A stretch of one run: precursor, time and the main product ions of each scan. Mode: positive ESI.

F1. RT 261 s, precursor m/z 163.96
peak 88.96 40 / peak 106.97 39 / peak 115.97 49 / peak 116.00 5
peak 116.93 28 / peak 122.94 26 / peak 124.97 40 / peak 132.39 22
peak 132.94 42 / peak 133.98 100 / peak 134.94 60 / peak 135.11 25
peak 138.95 33 / peak 142.99 43 / peak 146.97 37 / peak 152.96 40
peak 156.96 36 / peak 163.96 35

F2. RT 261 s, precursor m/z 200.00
peak 80.93 39 / peak 97.99 41 / peak 104.62 42 / peak 116.94 59
peak 120.95 40 / peak 121.72 45 / peak 122.96 45 / peak 125.00 49
peak 134.94 45 / peak 138.95 44 / peak 138.98 39 / peak 140.96 100
peak 150.96 44 / peak 156.97 42 / peak 158.97 75 / peak 158.99 71
peak 163.96 55 / peak 174.97 77 / peak 174.98 58 / peak 176.98 45
peak 192.00 39 / peak 194.99 43

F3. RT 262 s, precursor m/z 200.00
peak 56.22 26 / peak 59.90 27 / peak 61.39 36 / peak 68.22 29
peak 109.35 29 / peak 119.86 33 / peak 120.94 28 / peak 120.95 54
peak 122.94 26 / peak 132.93 30 / peak 138.94 49 / peak 138.96 34
peak 140.96 39 / peak 144.00 26 / peak 152.96 27 / peak 156.97 26
peak 157.97 52 / peak 158.97 100 / peak 174.97 87 / peak 175.99 26
peak 177.01 27 / peak 180.95 35

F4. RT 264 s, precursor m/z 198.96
peak 52.75 29 / peak 58.19 29 / peak 79.17 33 / peak 99.75 29
peak 116.69 34 / peak 122.95 54 / peak 126.99 35 / peak 127.53 47
peak 138.95 100 / peak 139.96 30 / peak 140.96 28 / peak 150.96 27
peak 152.95 26 / peak 154.99 26 / peak 156.96 74 / peak 158.96 31
peak 159.96 32 / peak 172.96 27 / peak 174.98 46 / peak 175.01 27
peak 176.98 65 / peak 194.99 59

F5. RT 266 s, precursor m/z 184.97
peak 64.29 44 / peak 73.32 38 / peak 88.95 32 / peak 97.96 36
peak 101.95 37 / peak 106.97 50 / peak 107.46 40 / peak 115.97 76
peak 116.93 50 / peak 118.04 34 / peak 124.97 100 / peak 127.47 38
peak 133.98 40 / peak 134.47 43 / peak 134.94 39 / peak 138.96 37
peak 142.98 71 / peak 143.48 45 / peak 144.06 37 / peak 161.96 44
peak 163.97 47 / peak 165.97 47

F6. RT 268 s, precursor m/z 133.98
peak 92.96 27 / peak 106.97 100 / peak 108.80 13 / peak 115.98 50
peak 116.93 34 / peak 121.01 15 / peak 128.98 47

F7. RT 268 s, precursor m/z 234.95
peak 97.96 62 / peak 118.06 45 / peak 137.06 54 / peak 146.92 51
peak 164.44 42 / peak 168.92 44 / peak 173.93 41 / peak 180.91 100
peak 180.96 40 / peak 181.92 41 / peak 182.93 52 / peak 191.97 49
peak 193.95 47 / peak 198.93 47 / peak 198.94 57 / peak 200.92 45
peak 202.95 41 / peak 203.94 44 / peak 215.93 61 / peak 216.94 91
peak 227.97 47 / peak 234.94 85

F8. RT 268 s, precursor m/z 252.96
peak 63.14 24 / peak 80.47 29 / peak 99.60 23 / peak 165.90 22
peak 167.91 32 / peak 173.93 28 / peak 179.10 25 / peak 180.92 39
peak 181.59 25 / peak 181.90 22 / peak 193.44 26 / peak 194.44 23
peak 198.95 25 / peak 199.91 22 / peak 200.93 32 / peak 208.92 27
peak 216.94 94 / peak 221.92 23 / peak 234.95 100 / peak 235.95 24
peak 239.94 24 / peak 248.92 24

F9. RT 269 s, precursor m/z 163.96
peak 81.20 24 / peak 85.92 4 / peak 88.96 60 / peak 89.45 34
peak 98.46 44 / peak 106.92 16 / peak 107.47 30 / peak 107.50 20
peak 115.97 51 / peak 120.96 30 / peak 124.97 90 / peak 125.48 18
peak 125.95 14 / peak 133.98 100 / peak 140.76 4 / peak 142.99 55
peak 146.97 43 / peak 152.95 31 / peak 155.98 38 / peak 156.97 38
peak 163.97 41

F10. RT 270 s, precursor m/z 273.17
peak 48.21 34 / peak 55.14 51 / peak 123.09 53 / peak 152.51 28
peak 166.91 53 / peak 168.92 29 / peak 194.91 44 / peak 195.19 22
peak 198.93 46 / peak 201.01 44 / peak 208.93 49 / peak 216.94 74
peak 234.95 100 / peak 235.94 54 / peak 237.44 43 / peak 248.96 24
peak 250.93 43 / peak 252.96 45 / peak 254.96 40 / peak 257.98 20
peak 262.92 64 / peak 273.17 66

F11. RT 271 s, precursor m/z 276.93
peak 72.10 32 / peak 92.93 25 / peak 95.89 28 / peak 116.93 24
peak 134.95 52 / peak 146.99 25 / peak 157.38 24 / peak 176.90 28
peak 185.92 24 / peak 191.42 26 / peak 198.93 58 / peak 201.05 26
peak 216.94 38 / peak 218.94 32 / peak 234.56 25 / peak 234.95 100
peak 236.94 25 / peak 239.42 31 / peak 241.95 30 / peak 242.92 30
peak 243.92 25 / peak 252.97 28

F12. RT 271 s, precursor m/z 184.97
peak 97.96 33 / peak 106.96 100 / peak 107.24 28 / peak 115.97 34
peak 116.93 34 / peak 120.95 51 / peak 124.97 61 / peak 126.97 36
peak 133.98 33 / peak 134.94 64 / peak 138.97 31 / peak 142.98 31
peak 145.95 41 / peak 155.45 29 / peak 156.98 33 / peak 158.95 30
peak 158.97 29 / peak 163.97 37 / peak 164.45 40 / peak 167.05 31
peak 172.97 32 / peak 177.89 35

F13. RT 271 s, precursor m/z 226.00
peak 75.81 41 / peak 101.97 46 / peak 104.95 30 / peak 120.95 71
peak 133.42 57 / peak 138.96 100 / peak 142.25 32 / peak 144.45 27
peak 148.27 37 / peak 148.95 35 / peak 154.97 12 / peak 156.97 34
peak 158.91 31 / peak 166.96 37 / peak 168.92 32 / peak 174.98 45
peak 184.97 46 / peak 185.21 13 / peak 185.57 20 / peak 193.94 14
peak 207.05 44 / peak 216.11 31

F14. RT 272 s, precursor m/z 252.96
peak 95.85 27 / peak 120.02 25 / peak 140.93 24 / peak 156.08 25
peak 183.92 22 / peak 188.96 24 / peak 198.93 100 / peak 200.92 24
peak 201.93 20 / peak 203.45 20 / peak 203.92 24 / peak 206.90 26
peak 208.93 26 / peak 209.93 22 / peak 216.94 58 / peak 216.97 24
peak 223.92 22 / peak 231.93 24 / peak 234.95 65 / peak 235.96 21
peak 236.96 21 / peak 252.95 33

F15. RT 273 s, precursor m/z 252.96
peak 52.46 17 / peak 71.37 17 / peak 84.47 17 / peak 116.98 21
peak 129.01 19 / peak 154.16 20 / peak 167.91 17 / peak 180.92 29
peak 181.91 16 / peak 187.89 18 / peak 198.92 30 / peak 199.92 20
peak 200.93 16 / peak 208.44 22 / peak 208.92 19 / peak 216.94 25
peak 225.42 15 / peak 230.93 17 / peak 234.95 100 / peak 239.93 16
peak 240.94 16 / peak 252.94 26

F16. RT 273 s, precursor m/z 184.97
peak 63.18 22 / peak 88.96 85 / peak 97.96 59 / peak 97.99 28
peak 98.96 31 / peak 106.96 65 / peak 115.70 29 / peak 115.97 31
peak 116.00 35 / peak 122.97 31 / peak 124.98 100 / peak 126.97 28
peak 127.11 28 / peak 133.98 96 / peak 136.95 38 / peak 138.96 24
peak 142.98 28 / peak 151.99 32 / peak 156.98 27 / peak 164.94 40
peak 164.97 40 / peak 174.99 22

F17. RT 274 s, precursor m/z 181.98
peak 46.16 20 / peak 66.89 22 / peak 88.83 39 / peak 104.96 20
peak 106.96 34 / peak 120.94 27 / peak 120.96 37 / peak 123.08 17
peak 124.98 100 / peak 125.01 27 / peak 125.97 52 / peak 133.98 89
peak 145.96 61 / peak 152.96 37 / peak 156.97 38 / peak 158.97 33
peak 168.94 37

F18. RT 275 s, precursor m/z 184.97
peak 69.98 20 / peak 88.95 33 / peak 104.96 31 / peak 106.97 26
peak 113.96 23 / peak 115.97 34 / peak 116.93 25 / peak 116.97 30
peak 120.95 23 / peak 122.70 37 / peak 124.98 77 / peak 125.47 22
peak 133.98 60 / peak 134.07 27 / peak 134.94 26 / peak 134.98 25
peak 136.95 33 / peak 142.98 100 / peak 143.49 34 / peak 144.99 30
peak 154.97 35 / peak 163.97 37

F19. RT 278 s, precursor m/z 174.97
peak 57.68 17 / peak 79.30 16 / peak 98.98 14 / peak 102.23 15
peak 116.94 14 / peak 120.94 51 / peak 124.98 17 / peak 133.98 20
peak 134.94 36 / peak 136.95 16 / peak 138.95 64 / peak 139.95 18
peak 140.95 41 / peak 143.49 21 / peak 144.00 24 / peak 152.95 33
peak 156.96 30 / peak 157.97 16 / peak 159.01 16 / peak 162.60 17
peak 164.96 17 / peak 174.97 100

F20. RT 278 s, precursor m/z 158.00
peak 51.17 25 / peak 85.92 25 / peak 88.95 36 / peak 92.55 39
peak 100.09 17 / peak 104.95 37 / peak 106.97 43 / peak 115.46 31
peak 115.98 29 / peak 116.91 38 / peak 116.94 37 / peak 117.96 34
peak 120.94 36 / peak 121.00 5 / peak 124.98 42 / peak 133.98 100
peak 134.94 34 / peak 135.48 37 / peak 143.01 11 / peak 152.95 27

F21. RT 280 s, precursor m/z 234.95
peak 45.28 33 / peak 62.69 34 / peak 63.68 50 / peak 89.42 33
peak 138.92 35 / peak 140.92 43 / peak 150.59 42 / peak 158.93 35
peak 166.90 39 / peak 167.94 35 / peak 168.93 42 / peak 180.92 33
peak 182.91 43 / peak 184.94 44 / peak 186.93 35 / peak 193.45 42
peak 198.92 54 / peak 207.47 41 / peak 208.93 34 / peak 216.95 39
peak 219.45 35 / peak 234.95 100

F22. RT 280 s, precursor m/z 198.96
peak 45.05 37 / peak 70.53 23 / peak 78.04 26 / peak 88.63 31
peak 94.20 26 / peak 98.52 24 / peak 116.92 24 / peak 118.50 24
peak 120.95 44 / peak 121.96 28 / peak 127.77 24 / peak 134.94 25
peak 138.96 70 / peak 140.97 26 / peak 141.66 30 / peak 150.95 29
peak 156.97 100 / peak 158.97 42 / peak 158.99 28 / peak 174.97 38
peak 176.98 25 / peak 192.98 43

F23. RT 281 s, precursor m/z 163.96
peak 64.11 23 / peak 88.95 26 / peak 89.45 90 / peak 91.20 19
peak 97.99 37 / peak 106.96 70 / peak 115.97 35 / peak 116.93 31
peak 116.96 31 / peak 124.98 38 / peak 126.23 4 / peak 133.98 46
peak 134.94 100 / peak 134.98 11 / peak 138.95 25 / peak 138.97 37
peak 139.74 32 / peak 142.98 43 / peak 148.11 17 / peak 155.32 9
peak 156.96 28

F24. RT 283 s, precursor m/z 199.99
peak 72.26 23 / peak 103.18 32 / peak 115.16 26 / peak 116.97 24
peak 119.97 24 / peak 120.96 97 / peak 122.95 28 / peak 128.94 26
peak 134.94 61 / peak 136.94 25 / peak 138.95 80 / peak 140.46 24
peak 140.96 49 / peak 152.95 28 / peak 156.96 58 / peak 157.98 28
peak 158.97 64 / peak 159.98 26 / peak 174.97 100 / peak 175.99 29
peak 176.99 61 / peak 192.98 25

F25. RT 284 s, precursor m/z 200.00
peak 58.35 17 / peak 60.92 21 / peak 80.80 18 / peak 84.87 22
peak 94.75 19 / peak 107.61 24 / peak 120.95 23 / peak 122.95 30
peak 134.94 25 / peak 135.19 17 / peak 138.95 100 / peak 139.96 17
peak 140.96 31 / peak 156.96 41 / peak 158.97 22 / peak 167.69 19
peak 168.97 21 / peak 174.98 52 / peak 175.98 37 / peak 176.98 48
peak 192.98 18 / peak 194.98 20

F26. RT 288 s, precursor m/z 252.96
peak 120.95 70 / peak 140.93 39 / peak 141.74 42 / peak 168.06 56
peak 177.89 44 / peak 185.14 38 / peak 187.07 50 / peak 198.92 68
peak 200.93 39 / peak 204.95 51 / peak 208.93 39 / peak 212.92 45
peak 212.99 46 / peak 214.91 38 / peak 216.94 49 / peak 216.98 47
peak 217.93 45 / peak 230.93 44 / peak 234.94 100 / peak 235.96 47
peak 239.43 46 / peak 252.94 52

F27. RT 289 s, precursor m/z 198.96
peak 82.08 23 / peak 101.15 25 / peak 120.95 56 / peak 122.95 27
peak 126.77 20 / peak 132.40 25 / peak 133.53 22 / peak 134.94 33
peak 135.94 25 / peak 138.96 85 / peak 140.96 37 / peak 146.96 19
peak 156.97 100 / peak 158.97 64 / peak 160.97 19 / peak 168.96 22
peak 174.97 71 / peak 175.00 42 / peak 175.98 22 / peak 176.98 55
peak 177.98 34 / peak 181.99 21

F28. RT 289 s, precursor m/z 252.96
peak 55.40 21 / peak 82.99 25 / peak 96.94 23 / peak 119.96 20
peak 127.47 31 / peak 163.96 27 / peak 164.92 20 / peak 176.91 30
peak 186.94 20 / peak 198.92 30 / peak 198.97 29 / peak 199.10 21
peak 199.91 20 / peak 199.94 22 / peak 203.91 26 / peak 204.38 24
peak 216.93 34 / peak 216.98 30 / peak 218.93 24 / peak 234.95 100
peak 250.98 21 / peak 252.95 31

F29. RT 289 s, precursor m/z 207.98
peak 104.97 37 / peak 118.95 54 / peak 118.96 22 / peak 120.95 100
peak 121.00 13 / peak 124.99 40 / peak 132.90 37 / peak 138.97 35
peak 153.97 43 / peak 160.76 5 / peak 166.96 32 / peak 168.92 33
peak 174.99 73 / peak 176.98 45 / peak 183.95 49 / peak 191.96 29
peak 194.91 31 / peak 196.01 39

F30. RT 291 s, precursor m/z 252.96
peak 57.99 28 / peak 58.07 28 / peak 63.18 27 / peak 116.15 21
peak 119.88 23 / peak 140.98 22 / peak 142.06 28 / peak 151.08 23
peak 152.51 26 / peak 167.91 25 / peak 178.67 23 / peak 180.92 24
peak 197.94 23 / peak 198.93 100 / peak 199.92 39 / peak 208.92 41
peak 216.93 33 / peak 216.94 22 / peak 234.95 100 / peak 238.96 27
peak 239.94 24 / peak 252.96 22

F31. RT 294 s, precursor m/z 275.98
peak 53.73 32 / peak 58.61 40 / peak 107.91 34 / peak 112.93 32
peak 116.84 52 / peak 122.96 39 / peak 134.94 37 / peak 138.97 46
peak 140.91 38 / peak 198.93 100 / peak 203.94 40 / peak 210.93 30
peak 216.94 93 / peak 219.94 33 / peak 222.92 37 / peak 228.97 31
peak 234.96 65 / peak 235.94 35 / peak 237.92 41 / peak 242.92 51
peak 243.30 34 / peak 261.92 39

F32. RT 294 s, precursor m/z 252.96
peak 106.01 15 / peak 118.00 15 / peak 130.66 13 / peak 158.58 14
peak 177.92 14 / peak 178.92 17 / peak 179.92 14 / peak 180.92 28
peak 181.91 15 / peak 182.92 20 / peak 194.91 17 / peak 194.94 16
peak 198.88 17 / peak 198.93 44 / peak 205.06 15 / peak 216.94 84
peak 217.94 23 / peak 234.95 100 / peak 235.94 18 / peak 236.94 15
peak 252.91 20 / peak 252.97 33

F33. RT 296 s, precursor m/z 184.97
peak 48.99 20 / peak 54.13 26 / peak 57.05 22 / peak 77.39 31
peak 97.96 49 / peak 106.96 28 / peak 107.96 20 / peak 113.97 27
peak 115.97 38 / peak 116.93 20 / peak 120.96 26 / peak 124.97 24
peak 133.98 100 / peak 134.94 21 / peak 134.98 22 / peak 138.96 25
peak 139.05 15 / peak 142.98 31 / peak 148.94 21 / peak 156.96 23
peak 172.97 25 / peak 174.98 21

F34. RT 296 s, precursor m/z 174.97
peak 53.58 22 / peak 67.54 19 / peak 104.84 27 / peak 105.07 18
peak 106.96 26 / peak 120.95 58 / peak 121.46 24 / peak 122.95 20
peak 124.04 29 / peak 133.98 45 / peak 134.94 43 / peak 138.95 57
peak 140.96 31 / peak 150.96 17 / peak 154.96 21 / peak 156.96 85
peak 158.97 26 / peak 163.96 24 / peak 166.95 19 / peak 168.93 20
peak 170.97 22 / peak 174.97 100

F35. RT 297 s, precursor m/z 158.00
peak 53.57 27 / peak 88.68 48 / peak 89.45 51 / peak 97.96 51
peak 115.97 100 / peak 116.93 41 / peak 121.96 32 / peak 124.98 74
peak 132.52 13 / peak 133.98 66 / peak 134.94 33 / peak 142.98 55
peak 143.00 19 / peak 152.95 33 / peak 154.98 30 / peak 156.00 36

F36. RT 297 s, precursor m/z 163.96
peak 46.36 39 / peak 49.69 37 / peak 66.43 22 / peak 115.05 32
peak 115.97 78 / peak 116.93 52 / peak 117.90 11 / peak 124.98 48
peak 125.48 27 / peak 130.00 32 / peak 133.98 100 / peak 134.48 46
peak 134.98 39 / peak 136.99 27 / peak 142.99 50 / peak 143.99 44
peak 146.96 29 / peak 149.21 24

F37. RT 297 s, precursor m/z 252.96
peak 56.27 30 / peak 115.67 36 / peak 130.13 35 / peak 134.94 30
peak 148.50 35 / peak 149.91 34 / peak 158.93 36 / peak 158.95 35
peak 168.41 35 / peak 170.18 38 / peak 191.88 30 / peak 198.93 73
peak 200.42 44 / peak 203.88 34 / peak 216.94 32 / peak 218.93 38
peak 229.91 45 / peak 232.86 38 / peak 234.95 100 / peak 235.95 36
peak 236.93 35 / peak 252.96 60

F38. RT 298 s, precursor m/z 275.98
peak 77.24 29 / peak 84.49 31 / peak 99.42 46 / peak 100.66 28
peak 116.93 37 / peak 131.81 31 / peak 134.94 58 / peak 162.92 28
peak 165.68 38 / peak 168.92 37 / peak 179.08 35 / peak 198.93 98
peak 198.99 40 / peak 199.93 66 / peak 212.92 30 / peak 214.91 36
peak 216.94 82 / peak 218.94 44 / peak 234.95 100 / peak 236.95 33
peak 245.87 34 / peak 252.96 34

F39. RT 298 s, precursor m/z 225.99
peak 120.95 50 / peak 124.16 44 / peak 134.94 60 / peak 138.96 36
peak 138.98 34 / peak 143.94 57 / peak 148.95 30 / peak 156.97 100
peak 158.98 37 / peak 163.94 31 / peak 166.97 34 / peak 168.93 45
peak 174.98 46 / peak 175.00 52 / peak 176.90 45 / peak 182.94 42
peak 184.97 64 / peak 195.92 43 / peak 200.95 44 / peak 209.96 31
peak 213.03 26 / peak 218.90 31

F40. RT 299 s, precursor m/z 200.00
peak 55.06 27 / peak 55.20 26 / peak 74.10 29 / peak 116.94 27
peak 120.95 37 / peak 121.95 38 / peak 128.53 26 / peak 134.94 27
peak 136.95 52 / peak 138.96 46 / peak 140.96 100 / peak 141.25 26
peak 156.92 30 / peak 156.97 41 / peak 157.96 41 / peak 158.88 26
peak 158.97 87 / peak 159.97 31 / peak 174.97 39 / peak 175.97 50
peak 176.98 48 / peak 194.99 46

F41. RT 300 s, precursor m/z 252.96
peak 93.35 27 / peak 118.03 26 / peak 144.91 33 / peak 145.95 25
peak 156.98 28 / peak 167.92 27 / peak 170.96 37 / peak 171.93 33
peak 174.93 26 / peak 177.91 25 / peak 180.93 29 / peak 183.91 30
peak 194.91 27 / peak 196.95 26 / peak 198.93 50 / peak 199.91 26
peak 211.86 28 / peak 216.93 30 / peak 218.94 31 / peak 223.93 27
peak 234.95 100 / peak 252.95 53

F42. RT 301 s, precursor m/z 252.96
peak 82.21 31 / peak 105.06 30 / peak 132.72 33 / peak 134.95 25
peak 136.90 23 / peak 144.00 28 / peak 176.90 33 / peak 181.92 24
peak 182.92 23 / peak 185.89 37 / peak 186.95 21 / peak 195.40 23
peak 198.92 43 / peak 201.86 21 / peak 205.93 23 / peak 216.96 28
peak 218.92 21 / peak 219.26 26 / peak 234.94 100 / peak 236.94 27
peak 238.93 24 / peak 253.13 25

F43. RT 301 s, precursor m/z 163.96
peak 49.86 35 / peak 78.93 13 / peak 88.95 87 / peak 97.96 42
peak 106.64 5 / peak 106.96 13 / peak 115.97 55 / peak 116.93 41
peak 121.08 42 / peak 124.98 100 / peak 138.96 43 / peak 142.98 49
peak 150.97 36 / peak 154.90 23

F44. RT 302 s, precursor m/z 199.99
peak 72.61 37 / peak 87.07 44 / peak 88.44 43 / peak 89.33 46
peak 115.10 42 / peak 117.93 39 / peak 120.86 41 / peak 120.95 77
peak 122.95 65 / peak 129.62 48 / peak 138.95 76 / peak 140.96 66
peak 148.24 58 / peak 155.01 45 / peak 156.97 63 / peak 157.96 77
peak 158.97 100 / peak 169.93 45 / peak 174.97 87 / peak 176.97 41
peak 180.91 37 / peak 194.92 37

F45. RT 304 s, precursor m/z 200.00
peak 80.21 37 / peak 102.97 31 / peak 107.46 40 / peak 115.94 32
peak 116.92 38 / peak 120.95 38 / peak 121.11 37 / peak 122.95 89
peak 138.47 33 / peak 138.97 38 / peak 139.88 37 / peak 139.95 33
peak 140.96 90 / peak 150.95 59 / peak 154.54 34 / peak 156.97 100
peak 158.96 99 / peak 162.45 42 / peak 170.96 40 / peak 174.97 84
peak 175.01 47 / peak 176.97 37

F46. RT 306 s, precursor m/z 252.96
peak 61.01 32 / peak 66.24 53 / peak 94.06 39 / peak 113.91 50
peak 115.71 38 / peak 133.91 37 / peak 136.94 43 / peak 144.91 35
peak 163.96 50 / peak 165.61 27 / peak 168.28 37 / peak 168.92 46
peak 174.49 38 / peak 183.92 45 / peak 198.93 100 / peak 199.92 34
peak 200.91 45 / peak 209.92 35 / peak 216.94 81 / peak 218.94 51
peak 234.95 60 / peak 235.95 31

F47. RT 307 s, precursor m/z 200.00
peak 59.36 32 / peak 69.28 31 / peak 69.33 35 / peak 73.99 32
peak 102.88 29 / peak 117.40 46 / peak 120.95 51 / peak 122.94 50
peak 128.34 38 / peak 138.95 100 / peak 140.96 44 / peak 151.96 29
peak 152.96 36 / peak 153.35 38 / peak 154.94 29 / peak 156.96 67
peak 157.96 36 / peak 158.97 70 / peak 166.30 36 / peak 174.97 42
peak 175.97 53 / peak 176.98 72

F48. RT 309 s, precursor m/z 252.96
peak 45.41 35 / peak 120.91 26 / peak 138.41 28 / peak 138.97 32
peak 152.96 27 / peak 167.06 28 / peak 167.91 34 / peak 170.96 28
peak 180.92 43 / peak 182.94 30 / peak 183.91 28 / peak 187.00 31
peak 196.91 26 / peak 198.93 58 / peak 202.89 30 / peak 216.93 60
peak 216.97 28 / peak 230.92 29 / peak 234.13 27 / peak 234.95 100
peak 240.06 27 / peak 252.94 32

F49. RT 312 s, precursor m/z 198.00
peak 80.19 17 / peak 85.59 18 / peak 88.23 15 / peak 93.74 20
peak 107.23 18 / peak 116.93 15 / peak 116.98 17 / peak 120.95 23
peak 122.95 25 / peak 138.95 100 / peak 149.88 15 / peak 156.96 47
peak 157.96 30 / peak 158.97 51 / peak 174.97 50 / peak 175.02 17
peak 175.99 17 / peak 176.89 16 / peak 176.98 29 / peak 177.23 16
peak 192.98 18 / peak 197.99 17

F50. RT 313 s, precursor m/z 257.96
peak 152.97 44 / peak 156.78 45 / peak 158.94 55 / peak 165.91 40
peak 167.91 56 / peak 175.01 42 / peak 177.92 48 / peak 182.91 49
peak 183.92 51 / peak 198.92 60 / peak 199.94 56 / peak 200.93 45
peak 206.94 43 / peak 216.93 75 / peak 217.93 47 / peak 217.97 37
peak 218.94 47 / peak 230.92 47 / peak 234.04 46 / peak 234.94 47
peak 236.95 100 / peak 252.97 40

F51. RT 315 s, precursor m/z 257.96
peak 81.40 24 / peak 101.49 24 / peak 184.99 19 / peak 187.93 25
peak 190.42 27 / peak 193.01 20 / peak 196.41 21 / peak 198.01 26
peak 198.92 18 / peak 198.96 19 / peak 199.93 27 / peak 200.93 27
peak 212.92 27 / peak 213.05 22 / peak 216.94 23 / peak 218.93 22
peak 234.94 100 / peak 235.95 32 / peak 236.95 62 / peak 237.95 23
peak 252.97 30 / peak 254.95 33

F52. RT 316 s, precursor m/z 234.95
peak 98.00 28 / peak 108.23 50 / peak 124.97 49 / peak 149.91 34
peak 155.46 32 / peak 158.93 38 / peak 165.90 31 / peak 168.96 40
peak 173.94 51 / peak 180.92 28 / peak 183.95 46 / peak 184.97 34
peak 186.93 31 / peak 188.03 29 / peak 194.92 47 / peak 199.93 40
peak 200.92 35 / peak 204.95 45 / peak 207.45 42 / peak 216.93 62
peak 217.93 30 / peak 234.94 100

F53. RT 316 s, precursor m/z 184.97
peak 54.81 35 / peak 61.12 56 / peak 100.95 33 / peak 106.97 54
peak 113.87 35 / peak 113.96 53 / peak 115.97 50 / peak 119.97 28
peak 124.97 61 / peak 127.94 48 / peak 133.98 97 / peak 134.48 51
peak 135.15 17 / peak 138.96 46 / peak 142.98 100 / peak 145.72 27
peak 154.99 56 / peak 162.97 61 / peak 163.96 10 / peak 173.97 13
peak 174.98 34 / peak 176.89 64

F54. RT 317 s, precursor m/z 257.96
peak 101.95 22 / peak 124.98 18 / peak 125.48 39 / peak 138.96 22
peak 144.99 31 / peak 164.44 31 / peak 178.98 25 / peak 180.92 18
peak 198.91 100 / peak 199.93 16 / peak 200.93 56 / peak 203.85 22
peak 208.91 25 / peak 208.93 19 / peak 216.93 29 / peak 218.94 23
peak 219.08 12 / peak 234.95 75 / peak 234.98 20 / peak 236.97 34
peak 252.95 19 / peak 254.96 20

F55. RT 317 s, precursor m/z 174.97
peak 49.69 21 / peak 73.14 29 / peak 92.04 22 / peak 93.06 23
peak 104.50 28 / peak 116.93 24 / peak 120.95 23 / peak 121.25 21
peak 124.98 29 / peak 125.55 30 / peak 127.46 31 / peak 134.95 31
peak 138.96 48 / peak 139.96 21 / peak 140.96 23 / peak 148.98 24
peak 152.96 26 / peak 154.96 27 / peak 156.97 45 / peak 158.98 23
peak 164.46 21 / peak 174.97 100

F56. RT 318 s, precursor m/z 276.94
peak 71.37 28 / peak 81.82 25 / peak 116.93 28 / peak 123.11 25
peak 129.45 28 / peak 134.95 25 / peak 152.95 28 / peak 165.93 23
peak 168.93 24 / peak 177.30 33 / peak 180.91 25 / peak 196.94 31
peak 198.93 32 / peak 204.81 28 / peak 208.92 23 / peak 212.92 22
peak 216.94 32 / peak 234.95 100 / peak 244.42 29 / peak 245.60 31
peak 248.94 28 / peak 252.97 24

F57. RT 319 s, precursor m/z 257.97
peak 97.59 45 / peak 100.62 34 / peak 146.92 46 / peak 167.94 45
peak 180.92 33 / peak 185.02 53 / peak 198.93 100 / peak 200.92 50
peak 210.92 31 / peak 216.94 39 / peak 218.94 36 / peak 221.94 34
peak 232.95 41 / peak 233.44 45 / peak 234.25 42 / peak 234.94 41
peak 235.93 36 / peak 235.96 34 / peak 236.95 78 / peak 242.27 35
peak 252.96 50 / peak 253.95 32

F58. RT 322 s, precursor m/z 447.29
peak 127.43 31 / peak 222.92 38 / peak 272.89 33 / peak 272.92 41
peak 300.87 34 / peak 313.21 31 / peak 322.88 45 / peak 325.35 28
peak 329.93 31 / peak 334.82 44 / peak 341.88 32 / peak 357.24 29
peak 364.85 35 / peak 377.88 36 / peak 385.09 24 / peak 392.84 23
peak 398.88 32 / peak 404.79 36 / peak 419.77 33 / peak 428.85 38
peak 432.87 27 / peak 447.29 100

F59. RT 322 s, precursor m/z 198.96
peak 50.24 30 / peak 85.59 27 / peak 103.10 29 / peak 106.99 29
peak 115.27 36 / peak 117.25 29 / peak 120.48 34 / peak 120.95 31
peak 120.95 28 / peak 127.40 29 / peak 134.94 24 / peak 138.96 100
peak 139.95 31 / peak 140.96 47 / peak 156.96 55 / peak 157.97 31
peak 158.97 29 / peak 158.99 41 / peak 174.97 97 / peak 175.01 24
peak 176.98 30 / peak 194.91 20

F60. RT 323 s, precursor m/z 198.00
peak 55.01 19 / peak 63.36 27 / peak 72.35 20 / peak 93.83 19
peak 97.16 19 / peak 116.93 32 / peak 117.96 22 / peak 120.95 20
peak 122.39 22 / peak 122.95 44 / peak 123.53 22 / peak 129.78 32
peak 136.88 27 / peak 138.96 44 / peak 140.94 21 / peak 148.94 26
peak 156.96 65 / peak 158.97 36 / peak 162.95 25 / peak 174.97 100
peak 175.97 19 / peak 176.98 22

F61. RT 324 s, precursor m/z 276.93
peak 48.20 17 / peak 89.68 28 / peak 116.93 16 / peak 134.95 17
peak 135.11 24 / peak 152.95 19 / peak 162.92 19 / peak 168.92 19
peak 173.74 23 / peak 174.67 20 / peak 189.83 19 / peak 191.42 18
peak 198.93 26 / peak 200.93 19 / peak 209.93 22 / peak 211.90 19
peak 212.92 24 / peak 216.95 17 / peak 218.94 17 / peak 234.95 100
peak 235.95 18 / peak 254.96 17

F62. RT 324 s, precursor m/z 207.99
peak 96.44 57 / peak 120.72 49 / peak 120.95 90 / peak 136.52 54
peak 138.96 72 / peak 158.96 62 / peak 169.05 47 / peak 174.94 51
peak 176.98 87 / peak 184.96 100 / peak 186.96 46 / peak 190.89 33
peak 193.00 47

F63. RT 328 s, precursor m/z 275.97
peak 54.77 45 / peak 71.91 30 / peak 120.94 32 / peak 138.96 33
peak 153.55 36 / peak 163.10 27 / peak 168.93 32 / peak 181.01 33
peak 183.90 25 / peak 186.93 29 / peak 192.94 28 / peak 193.99 38
peak 198.93 25 / peak 198.96 33 / peak 200.93 25 / peak 210.95 30
peak 216.94 31 / peak 218.94 25 / peak 224.87 33 / peak 232.93 25
peak 234.95 100 / peak 252.97 40

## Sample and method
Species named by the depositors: Actinomyces
Acquired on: maXis
Project: ICBG Stuffs Upload
MassIVE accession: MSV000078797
